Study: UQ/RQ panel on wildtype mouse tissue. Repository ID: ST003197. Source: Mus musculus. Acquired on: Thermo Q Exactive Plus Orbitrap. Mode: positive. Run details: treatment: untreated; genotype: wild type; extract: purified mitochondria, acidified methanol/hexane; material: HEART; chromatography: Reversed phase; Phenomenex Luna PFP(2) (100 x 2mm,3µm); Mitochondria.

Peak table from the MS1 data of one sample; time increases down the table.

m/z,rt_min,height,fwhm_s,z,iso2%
755.685,5.22,3.4e4,13,-,-
899.750,5.22,2.9e4,7,-,-
956.784,5.22,2.8e4,5,-,-
976.756,5.22,2.7e4,4,-,-
748.718,5.22,2.4e4,7,-,-
764.708,5.22,2.3e4,5,-,-
775.571,5.22,1.8e4,5,-,-
802.711,5.22,1.6e4,9,-,-
808.710,5.23,6.0e4,12,-,-
669.417,5.23,3.4e4,8,-,-
820.724,5.23,3.2e4,7,-,-
657.593,5.23,2.0e4,9,-,-
692.664,5.23,2.0e4,6,-,-
766.700,5.23,2.0e4,25,-,-
781.691,5.23,1.9e4,16,-,-
663.638,5.23,1.7e4,7,-,-
854.585,5.23,1.6e4,23,-,-
939.771,5.24,6.1e4,23,-,-
883.696,5.24,4.2e4,4,-,-
611.612,5.24,3.3e4,23,-,-
750.725,5.24,3.2e4,19,-,-
789.625,5.24,3.0e4,9,-,-
793.592,5.24,2.3e4,4,-,-
980.782,5.24,1.7e4,10,-,-
743.640,5.24,1.7e4,6,-,-
797.701,5.24,1.6e4,6,-,-
876.744,5.25,6.2e4,5,-,-
799.643,5.25,5.2e4,6,1,-
719.538,5.25,1.7e4,4,-,-
794.700,5.27,6.1e4,6,1,-
624.633,5.27,5.1e4,8,1,-
877.737,5.27,5.1e4,6,-,-
696.656,5.27,3.7e4,30,-,-
782.704,5.27,2.7e4,23,-,-
713.643,5.27,2.7e4,4,-,-
784.693,5.27,2.3e4,10,-,-
699.614,5.27,2.2e4,10,-,-
659.611,5.27,2.0e4,21,-,-
768.676,5.28,6.7e4,7,1,29
773.625,5.28,4.9e4,4,-,-
850.734,5.28,4.1e4,7,1,-
872.737,5.28,4.0e4,21,-,-
731.499,5.28,2.1e4,9,-,-
689.522,5.28,1.9e4,11,-,-
817.650,5.29,5.8e4,3,-,-
881.751,5.29,5.3e4,4,-,-
927.717,5.29,5.0e4,4,-,-
947.717,5.29,5.0e4,32,1,65
644.617,5.29,4.6e4,7,1,-
814.672,5.29,4.4e4,6,-,-
953.742,5.29,3.5e4,8,-,-
952.763,5.29,3.1e4,12,-,-
818.644,5.29,3.0e4,4,-,-
774.603,5.29,2.9e4,4,-,-
713.649,5.29,2.8e4,9,1,-
833.602,5.29,1.8e4,6,-,-
740.670,5.29,1.6e4,9,-,-
678.678,5.30,4.3e4,16,-,-
900.744,5.30,3.9e4,14,-,-
845.720,5.30,2.8e4,7,-,-
901.704,5.30,2.7e4,5,-,-
783.702,5.30,2.2e4,7,-,-
924.755,5.31,5.5e4,18,-,-
950.755,5.31,3.7e4,4,-,-
954.751,5.31,3.5e4,10,-,-
901.725,5.31,3.0e4,6,-,-
658.609,5.31,2.4e4,7,-,-
835.581,5.31,2.0e4,7,-,-
669.627,5.31,1.8e4,9,-,-
717.555,5.31,1.7e4,12,-,-
655.601,5.32,7.3e4,6,-,-
925.737,5.32,5.5e4,7,1,-
952.748,5.32,3.5e4,4,-,-
955.729,5.32,3.5e4,4,-,-
656.617,5.32,3.4e4,6,-,-
827.707,5.32,3.3e4,4,-,-
949.698,5.32,3.0e4,6,-,-
667.702,5.32,2.4e4,7,-,-
751.520,5.32,2.4e4,6,-,-
848.279,5.32,2.2e4,3,1,95
809.734,5.32,1.9e4,4,-,-
702.659,5.32,1.8e4,6,-,-
680.652,5.33,3.6e4,16,-,-
778.742,5.33,2.1e4,6,-,-
600.583,5.33,1.8e4,2,-,-
935.719,5.34,7.0e4,7,-,-
632.630,5.34,4.0e4,6,-,-
915.783,5.34,3.2e4,4,-,-
873.752,5.34,3.1e4,10,-,-
734.709,5.34,3.0e4,15,-,-
938.287,5.34,2.9e4,4,-,-
939.291,5.34,2.9e4,4,1,-
997.812,5.34,2.8e4,4,-,-
847.758,5.34,2.6e4,5,-,-
958.812,5.34,2.3e4,6,-,-
819.612,5.34,2.1e4,5,-,-
692.677,5.34,1.8e4,7,-,-
666.698,5.35,6.0e4,9,-,-
883.705,5.35,5.6e4,4,-,-
931.786,5.35,5.4e4,7,-,-
936.734,5.35,5.3e4,7,-,-
839.745,5.35,4.8e4,4,-,-
720.693,5.35,4.1e4,6,-,-
762.671,5.35,3.6e4,2,1,-
822.732,5.35,3.4e4,16,1,72
788.684,5.35,3.2e4,3,-,-
814.682,5.36,6.3e4,7,1,-
848.759,5.36,3.8e4,9,-,-
850.763,5.36,2.7e4,4,-,-
764.700,5.36,2.5e4,7,1,-
799.699,5.36,2.4e4,3,-,-
835.572,5.36,2.3e4,4,-,-
755.667,5.36,2.2e4,10,-,-
791.544,5.36,2.1e4,4,-,-
963.694,5.36,1.9e4,5,-,-
700.554,5.36,1.7e4,6,-,-
874.769,5.37,3.1e4,15,-,-
741.593,5.38,4.3e4,6,1,-
859.692,5.38,3.4e4,9,-,-
810.559,5.38,3.1e4,10,-,-
669.427,5.38,2.9e4,13,-,-
757.576,5.38,2.2e4,3,-,-
683.960,5.38,2.0e4,2,-,-
758.572,5.38,1.9e4,7,-,-
748.715,5.39,2.6e4,11,-,-
775.566,5.39,2.0e4,6,-,-
706.693,5.39,2.0e4,7,-,-
713.639,5.39,1.7e4,7,-,-
806.698,5.40,4.0e4,4,-,-
732.546,5.40,3.4e4,22,1,-
601.530,5.40,3.3e4,4,-,-
731.565,5.40,2.3e4,6,-,-
715.579,5.41,5.8e4,4,-,-
952.719,5.41,4.9e4,5,-,-
953.711,5.41,4.4e4,5,-,-
729.562,5.41,3.9e4,4,-,-
731.579,5.41,3.7e4,6,-,-
771.653,5.41,3.6e4,4,-,-
748.556,5.41,3.2e4,13,-,-
761.584,5.41,3.1e4,8,-,-
832.709,5.41,3.0e4,5,1,-
796.652,5.41,2.9e4,3,-,-
907.656,5.42,5.8e4,7,1,-
933.676,5.42,4.6e4,7,-,-
614.484,5.42,4.3e4,8,-,-
695.443,5.42,4.3e4,4,-,-
836.586,5.42,2.4e4,12,-,-
980.728,5.42,2.3e4,3,-,-
826.717,5.42,2.1e4,6,-,-
976.750,5.42,1.9e4,4,-,-
807.691,5.42,1.8e4,3,-,-
875.764,5.42,1.8e4,6,-,-
719.548,5.42,1.8e4,17,-,-
679.457,5.43,4.9e4,2,-,-
817.698,5.43,4.8e4,8,-,-
623.384,5.43,3.9e4,5,-,-
835.738,5.43,3.3e4,9,-,-
615.498,5.43,2.9e4,14,-,-
613.485,5.43,2.8e4,4,-,-
933.700,5.43,2.6e4,7,1,-
978.720,5.43,2.3e4,4,-,-
818.722,5.43,2.2e4,3,-,-
669.618,5.43,2.1e4,17,1,-
799.688,5.43,2.0e4,3,-,-
641.478,5.43,1.9e4,10,-,-
658.631,5.44,2.9e4,6,1,-
661.502,5.44,2.2e4,22,-,-
849.757,5.44,1.8e4,10,-,-
685.605,5.44,1.8e4,6,-,-
827.713,5.45,2.1e4,10,-,-
787.608,5.45,2.0e4,3,-,-
780.691,5.45,2.0e4,4,-,-
960.821,5.45,1.9e4,6,-,-
798.713,5.45,1.6e4,6,-,-
829.736,5.46,7.2e4,12,1,-
608.641,5.46,3.1e4,3,-,-
956.787,5.46,2.5e4,9,-,-
697.562,5.46,2.3e4,5,-,-
619.424,5.46,1.6e4,16,-,-
883.677,5.47,6.1e4,6,-,-
672.627,5.47,3.0e4,7,-,-
811.734,5.47,2.5e4,8,-,-
999.740,5.48,5.1e4,4,-,-
687.402,5.48,2.8e4,25,-,-
848.784,5.48,2.1e4,7,-,-
734.701,5.48,2.0e4,23,-,-
710.642,5.48,2.0e4,2,-,-
623.499,5.48,1.6e4,4,-,-
899.735,5.49,3.8e4,4,-,-
983.278,5.50,5.3e4,41,1,-
908.806,5.50,5.1e4,9,-,-
900.760,5.50,4.2e4,15,-,-
854.725,5.50,3.7e4,4,-,-
824.586,5.50,2.3e4,4,-,-
673.633,5.50,2.1e4,9,-,-
776.735,5.50,2.0e4,15,-,-
977.731,5.51,3.6e4,18,1,-
694.677,5.51,3.3e4,7,1,-
655.495,5.51,3.3e4,13,-,-
828.708,5.51,2.7e4,7,-,-
764.710,5.52,2.4e4,9,-,-
601.463,5.52,2.1e4,6,-,-
806.757,5.52,1.9e4,22,1,-
935.710,5.53,6.9e4,10,1,-
934.824,5.53,4.8e4,10,-,-
958.813,5.53,2.9e4,4,-,-
656.510,5.53,2.9e4,12,1,-
854.736,5.53,2.8e4,12,-,-
774.730,5.53,1.7e4,8,1,-
677.489,5.53,1.7e4,6,-,-
973.792,5.54,4.8e4,4,-,-
900.750,5.54,4.2e4,9,-,-
954.774,5.54,2.6e4,11,-,-
792.768,5.54,1.8e4,4,-,-
927.758,5.55,5.2e4,5,1,-
858.678,5.55,2.9e4,8,-,-
723.508,5.55,2.7e4,4,-,-
874.767,5.55,2.6e4,4,-,-
683.633,5.55,2.3e4,9,-,-
789.617,5.55,2.0e4,36,-,-
820.750,5.55,1.7e4,8,-,-
686.417,5.56,5.2e4,4,-,-
926.758,5.56,4.7e4,15,-,-
952.751,5.56,3.7e4,11,-,-
679.679,5.56,3.2e4,6,-,-
852.749,5.56,3.1e4,13,-,-
726.461,5.56,2.2e4,34,-,-
776.758,5.56,1.8e4,5,-,-
826.726,5.56,1.7e4,9,-,-
621.444,5.57,5.1e4,260,-,-
600.470,5.57,4.6e4,96,-,-
915.774,5.57,3.9e4,2,-,-
907.767,5.57,2.8e4,5,-,-
629.500,5.57,2.3e4,68,-,-
699.406,5.57,1.7e4,58,-,-
733.544,5.57,1.6e4,9,-,-
876.791,5.58,2.8e4,10,-,-
749.550,5.58,1.7e4,15,-,-
881.745,5.59,3.3e4,4,-,-
601.519,5.59,2.9e4,4,-,-
710.509,5.59,2.8e4,26,-,-
877.783,5.59,1.9e4,11,-,-
717.436,5.59,1.9e4,6,1,-
837.591,5.59,1.8e4,9,-,-
791.552,5.59,1.8e4,7,-,-
925.717,5.60,6.4e4,9,-,-
855.727,5.60,2.8e4,6,-,-
746.559,5.60,2.3e4,45,-,-
744.575,5.60,2.0e4,14,-,-
645.497,5.61,3.3e4,29,1,-
635.463,5.61,3.2e4,28,1,-
673.524,5.61,2.2e4,61,-,-
659.509,5.61,2.2e4,43,-,-
821.659,5.62,4.0e4,6,1,-
603.444,5.62,1.8e4,5,1,-
790.702,5.63,4.2e4,8,1,-
864.622,5.63,2.7e4,6,-,-
890.649,5.64,2.2e4,4,-,-
787.603,5.64,2.0e4,7,-,-
931.674,5.64,1.8e4,5,-,-
865.640,5.65,1.9e4,6,-,-
820.753,5.65,1.7e4,3,-,-
856.731,5.65,1.6e4,7,-,-
764.681,5.67,5.5e4,4,1,-
887.714,5.67,4.6e4,15,-,-
850.763,5.67,3.3e4,9,1,-
769.626,5.67,2.8e4,7,1,-
878.788,5.67,2.4e4,9,-,-
690.674,5.67,2.3e4,9,-,-
854.565,5.67,2.1e4,9,-,-
879.599,5.67,2.0e4,9,1,-
656.527,5.67,1.8e4,5,-,-
825.720,5.67,1.6e4,6,-,-
853.756,5.67,1.6e4,6,-,-
991.714,5.68,6.0e4,6,1,-
863.613,5.68,4.5e4,4,-,-
889.653,5.68,4.4e4,5,-,-
786.601,5.68,3.3e4,67,-,-
938.754,5.68,3.2e4,7,-,-
792.576,5.68,2.9e4,22,-,-
753.512,5.68,2.9e4,30,1,-
881.758,5.68,2.6e4,12,-,-
785.594,5.68,2.2e4,4,-,-
755.695,5.68,2.2e4,4,-,-
775.577,5.68,2.1e4,42,-,-
825.734,5.68,1.9e4,8,-,-
799.732,5.68,1.7e4,5,-,-
827.726,5.68,1.6e4,4,-,-
867.776,5.69,7.3e4,3,-,-
808.581,5.69,3.9e4,4,1,-
652.661,5.69,3.7e4,9,1,-
884.767,5.69,2.8e4,7,-,-
738.669,5.69,2.4e4,4,1,-
854.583,5.69,2.0e4,35,-,-
834.724,5.70,6.9e4,6,1,-
601.529,5.70,6.0e4,7,-,-
860.743,5.70,4.4e4,7,1,-
839.660,5.70,3.1e4,6,-,-
936.702,5.70,2.7e4,6,-,-
611.614,5.70,2.5e4,10,-,-
908.787,5.70,2.3e4,6,-,-
640.589,5.70,1.7e4,19,-,-
837.769,5.70,1.6e4,5,-,-
857.764,5.71,5.6e4,15,-,-
940.781,5.71,3.6e4,14,-,-
664.655,5.71,2.8e4,9,1,-
958.824,5.71,2.2e4,9,-,-
837.757,5.71,2.0e4,9,-,-
942.835,5.72,6.8e4,4,1,-
913.732,5.72,5.6e4,18,-,-
906.774,5.72,3.2e4,4,1,-
969.701,5.72,2.9e4,4,-,-
808.731,5.72,2.7e4,4,-,-
966.695,5.72,2.3e4,5,-,-
875.766,5.72,1.8e4,7,-,-
782.706,5.72,1.6e4,12,-,-
909.683,5.73,5.7e4,7,-,-
858.786,5.73,3.4e4,6,-,-
840.760,5.73,2.8e4,10,-,-
787.612,5.73,2.3e4,10,-,-
876.801,5.73,2.2e4,10,-,-
750.735,5.73,2.2e4,10,1,-
933.800,5.73,2.1e4,4,-,-
810.721,5.73,1.7e4,9,-,-
615.491,5.74,3.8e4,8,-,-
732.545,5.74,3.3e4,9,-,-
938.738,5.74,2.7e4,7,-,-
855.746,5.74,2.3e4,13,-,-
651.560,5.74,2.1e4,11,-,-
863.776,5.75,6.8e4,6,-,-
980.735,5.75,3.5e4,6,1,-
994.741,5.75,2.1e4,12,-,-
782.695,5.75,1.9e4,4,-,-
792.589,5.76,4.0e4,27,-,-
777.578,5.76,2.0e4,9,-,-
764.553,5.76,1.7e4,28,-,-
763.556,5.76,1.6e4,14,-,-
776.745,5.77,1.9e4,26,1,-
878.809,5.77,1.7e4,3,-,-
623.385,5.78,3.0e4,7,1,-
695.442,5.78,2.9e4,7,1,-
993.717,5.78,2.4e4,14,-,-
999.820,5.78,1.6e4,10,-,-
617.506,5.78,1.6e4,7,-,-
817.460,5.79,5.2e4,99,-,-
697.651,5.79,5.1e4,9,1,-
675.666,5.79,4.2e4,8,-,-
696.649,5.79,2.8e4,9,-,-
638.647,5.79,2.5e4,43,-,-
673.647,5.79,1.9e4,22,1,-
817.711,5.79,1.8e4,6,-,-
945.727,5.79,1.6e4,7,-,-
642.510,5.80,3.4e4,57,-,-
793.596,5.80,3.2e4,29,1,-
720.729,5.80,2.8e4,22,-,-
840.569,5.80,1.6e4,9,-,-
621.630,5.81,3.7e4,9,1,15
748.547,5.81,2.7e4,43,-,-
762.732,5.81,2.5e4,6,1,49
700.554,5.81,2.4e4,14,-,-
792.752,5.81,1.7e4,8,-,-
614.483,5.82,3.5e4,26,-,-
750.530,5.82,2.3e4,9,-,-
774.588,5.82,2.2e4,58,-,-
655.380,5.82,2.1e4,89,1,-
631.538,5.82,1.9e4,8,-,-
861.703,5.82,1.9e4,4,-,-
619.425,5.82,1.6e4,18,-,-
838.766,5.83,3.6e4,12,1,-
787.599,5.83,2.1e4,6,-,-
612.507,5.83,1.9e4,47,-,-
699.551,5.83,1.7e4,4,-,-
856.744,5.84,5.7e4,6,-,-
998.816,5.84,4.7e4,8,-,-
919.816,5.84,3.9e4,3,-,-
716.553,5.84,3.4e4,251,-,-
882.759,5.84,3.2e4,12,-,-
810.555,5.84,3.1e4,20,-,-
611.608,5.84,2.5e4,13,-,-
955.794,5.84,2.4e4,8,1,-
661.502,5.84,2.2e4,9,-,-
631.548,5.84,2.1e4,22,-,-
744.582,5.84,2.0e4,6,1,-
820.780,5.84,1.9e4,5,-,-
733.545,5.84,1.8e4,17,-,-
777.587,5.84,1.8e4,4,-,-
728.578,5.84,1.7e4,6,-,-
957.680,5.84,1.6e4,16,-,-
929.779,5.85,4.4e4,10,1,-
879.766,5.85,2.0e4,6,-,-
932.817,5.86,3.8e4,11,-,-
830.734,5.86,3.5e4,7,1,-
601.516,5.86,2.5e4,25,-,-
831.731,5.86,2.0e4,9,-,-
974.814,5.87,4.9e4,15,1,56
790.759,5.87,1.6e4,27,1,-
696.658,5.88,1.8e4,6,-,-
647.497,5.89,1.6e4,6,-,-
751.524,5.89,1.6e4,4,-,-
906.797,5.90,4.7e4,7,-,-
